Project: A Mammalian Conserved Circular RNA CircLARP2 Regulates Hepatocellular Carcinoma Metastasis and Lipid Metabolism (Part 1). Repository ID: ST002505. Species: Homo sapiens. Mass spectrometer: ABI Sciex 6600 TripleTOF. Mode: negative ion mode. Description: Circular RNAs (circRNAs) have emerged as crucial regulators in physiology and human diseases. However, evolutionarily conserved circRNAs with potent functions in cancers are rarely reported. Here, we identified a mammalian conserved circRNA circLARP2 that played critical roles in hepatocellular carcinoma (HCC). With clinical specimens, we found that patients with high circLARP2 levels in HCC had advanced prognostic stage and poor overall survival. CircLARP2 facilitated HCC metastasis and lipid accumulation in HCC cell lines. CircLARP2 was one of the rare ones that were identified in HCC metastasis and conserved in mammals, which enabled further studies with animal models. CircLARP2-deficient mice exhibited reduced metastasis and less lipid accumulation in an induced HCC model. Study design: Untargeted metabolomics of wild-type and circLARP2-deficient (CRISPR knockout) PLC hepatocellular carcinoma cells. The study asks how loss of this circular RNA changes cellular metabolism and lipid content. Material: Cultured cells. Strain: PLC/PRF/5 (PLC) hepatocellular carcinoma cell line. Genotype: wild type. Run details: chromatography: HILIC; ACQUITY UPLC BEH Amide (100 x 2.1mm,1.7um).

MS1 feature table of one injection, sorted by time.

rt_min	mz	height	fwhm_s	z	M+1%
2.52	773.476	1.2e3	5	-	-
2.53	147.045	5.5e3	41	-	-
2.54	76.970	1.8e3	14	-	-
2.54	232.048	1.5e3	14	-	-
2.54	214.145	1.5e3	9	-	-
2.56	128.010	2.7e3	6	-	-
2.56	171.058	1.2e3	10	-	-
2.58	418.071	6.9e3	7	1	20
2.58	289.100	4.7e3	8	1	20
2.58	415.095	1.5e3	7	1	33
2.59	217.003	2.8e3	21	-	-
2.59	760.546	1.3e3	7	-	-
2.59	391.050	1.1e3	8	1	27
2.60	333.091	3.9e3	8	1	23
2.60	734.465	1.7e3	5	1	49
2.60	660.425	1.4e3	4	1	40
2.60	171.058	1.2e3	10	-	-
2.61	131.071	1.5e3	17	-	-
2.63	577.160	3.6e3	5	1	31
2.63	634.409	2.8e3	4	1	39
2.64	708.446	3.3e3	4	1	34
2.64	248.971	2.2e3	26	-	-
2.64	478.291	1.2e3	12	-	-
2.64	648.427	1.1e3	4	-	-
2.65	409.125	1.8e3	7	1	26
2.65	347.046	1.3e3	6	-	-
2.66	200.057	5.2e3	10	1	11
2.66	306.055	3.7e3	7	1	14
2.66	111.020	2.6e3	10	-	-
2.66	325.064	1.9e3	6	-	-
2.66	152.034	1.7e3	15	-	-
2.68	770.576	1.1e3	10	-	-
2.70	234.098	1.7e3	7	-	-
2.71	761.584	8.4e3	12	1	43
2.71	608.355	2.9e3	4	1	23
2.73	534.319	4.3e3	4	-	-
2.73	301.157	3.2e3	6	-	-
2.74	134.894	9.1e3	37	-	-
2.74	381.126	1.2e3	2	-	-
2.75	112.051	4.7e3	10	-	-
